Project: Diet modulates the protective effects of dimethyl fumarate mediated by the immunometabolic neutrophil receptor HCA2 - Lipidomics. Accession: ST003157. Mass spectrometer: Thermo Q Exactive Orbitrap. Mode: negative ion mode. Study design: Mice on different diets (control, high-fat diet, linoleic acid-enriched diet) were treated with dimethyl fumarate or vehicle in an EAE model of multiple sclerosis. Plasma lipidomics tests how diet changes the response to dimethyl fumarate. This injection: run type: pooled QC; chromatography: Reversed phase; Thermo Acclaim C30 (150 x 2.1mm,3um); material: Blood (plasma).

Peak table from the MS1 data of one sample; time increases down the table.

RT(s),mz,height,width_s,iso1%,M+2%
991,1106.590,3.6e4,10,-,-
994,826.679,5.0e5,12,55,-
994,872.679,4.7e5,32,56,-
994,962.572,2.1e5,12,41,-
994,1030.560,1.7e5,12,47,-
994,900.670,1.5e5,15,58,-
994,940.671,1.3e5,12,-,-
994,848.700,1.3e5,12,32,-
994,1098.547,9.9e4,12,-,-
994,1166.534,9.6e4,12,58,-
994,1032.742,6.8e4,12,-,-
994,1234.522,6.3e4,15,-,-
994,1302.508,5.3e4,16,-,-
994,497.140,4.4e4,67,-,-
996,896.677,5.1e5,18,59,-
996,1032.652,6.1e4,10,-,-
996,965.667,5.8e4,10,-,-
999,688.603,6.8e5,10,44,33
999,715.622,3.9e5,10,47,-
999,898.690,2.8e5,21,50,-
1001,742.658,3.4e5,11,31,-
1001,782.607,3.2e5,13,45,-
1001,946.808,2.8e5,11,-,-
1001,876.611,2.3e5,13,60,-
1001,734.592,2.0e5,18,-,-
1001,862.657,1.8e5,21,63,-
1001,914.689,1.8e5,18,78,31
1001,944.596,1.3e5,21,-,-
1001,784.501,1.3e5,13,-,-
1001,882.706,1.1e5,11,-,-
1001,780.590,1.0e5,13,-,-
1001,962.687,8.6e4,13,68,-
1001,1462.551,7.4e4,20,70,-
1005,1810.354,8.1e5,13,111,59
1005,710.631,7.4e5,11,47,13
1005,1878.342,6.7e5,13,116,73
1005,873.710,5.9e5,11,60,21
1005,1946.326,5.6e5,13,116,65
1005,765.522,5.0e5,11,-,-
1005,941.697,4.6e5,16,61,-
1005,914.782,4.5e5,11,55,-
1005,2014.316,4.1e5,13,138,83
1005,1005.622,4.0e5,13,62,26
1005,1145.657,3.8e5,16,57,-
1005,917.650,3.8e5,18,60,42
1005,1077.670,3.7e5,16,53,-
1005,876.680,3.6e5,16,47,-
1005,985.639,3.6e5,18,61,48
1005,2082.300,3.5e5,13,114,74
1005,1009.682,3.4e5,16,63,-
1005,1213.646,3.1e5,16,65,-
1005,1121.612,3.1e5,20,62,47
1005,745.612,2.9e5,18,54,-
1005,944.669,2.6e5,13,42,-
1005,1073.607,2.5e5,13,51,25
1005,1189.601,2.4e5,20,54,54
1005,851.664,2.2e5,16,49,-
1005,1349.620,2.1e5,20,66,-
1005,2218.272,2.1e5,16,116,-
1005,1080.642,2.1e5,20,58,-
1005,1141.598,2.0e5,16,61,-
1005,1148.627,2.0e5,18,58,-
1005,830.594,1.7e5,88,-,-
1005,1325.573,1.6e5,22,-,-
1005,680.619,1.6e5,11,-,-
1005,2829.990,1.6e5,11,-,-
1005,1027.604,1.5e5,13,39,-
1005,293.176,1.5e5,24,-,-
1005,1209.583,1.5e5,16,58,-
1005,1277.569,1.4e5,18,48,-
1005,1010.827,1.4e5,13,-,-
1005,2558.045,1.3e5,11,-,-
1005,800.617,1.3e5,13,-,-
1005,1039.692,1.3e5,18,-,-
1005,2004.281,1.2e5,13,-,-
1005,959.615,1.1e5,11,-,-
1005,2028.326,1.1e5,11,-,-
1005,1019.637,1.1e5,18,-,-
1005,989.650,1.1e5,16,-,-
1005,1022.759,1.0e5,18,-,-
1005,1261.594,1.0e5,13,-,-
1005,1800.328,9.9e4,11,92,-
1005,1095.589,9.6e4,17,-,-
1005,2232.294,9.5e4,11,-,-
1005,1243.653,9.3e4,16,-,-
1005,748.542,9.1e4,11,-,-
1005,1193.610,9.0e4,13,-,-
1005,2164.295,8.9e4,13,125,-
1005,1868.311,8.7e4,11,-,-
1005,1079.628,8.5e4,18,-,-
1005,1345.558,7.6e4,20,-,-
1005,805.585,7.4e4,29,-,-
1005,650.610,6.6e4,19,-,-
1005,1689.553,5.4e4,21,-,-
1005,1175.858,5.1e4,13,-,-
1007,1335.602,7.3e5,22,64,26
1007,1053.626,3.0e5,18,62,53
1007,888.671,2.8e5,29,62,24
1007,1281.631,2.8e5,18,66,-
1007,2150.288,2.6e5,16,107,91
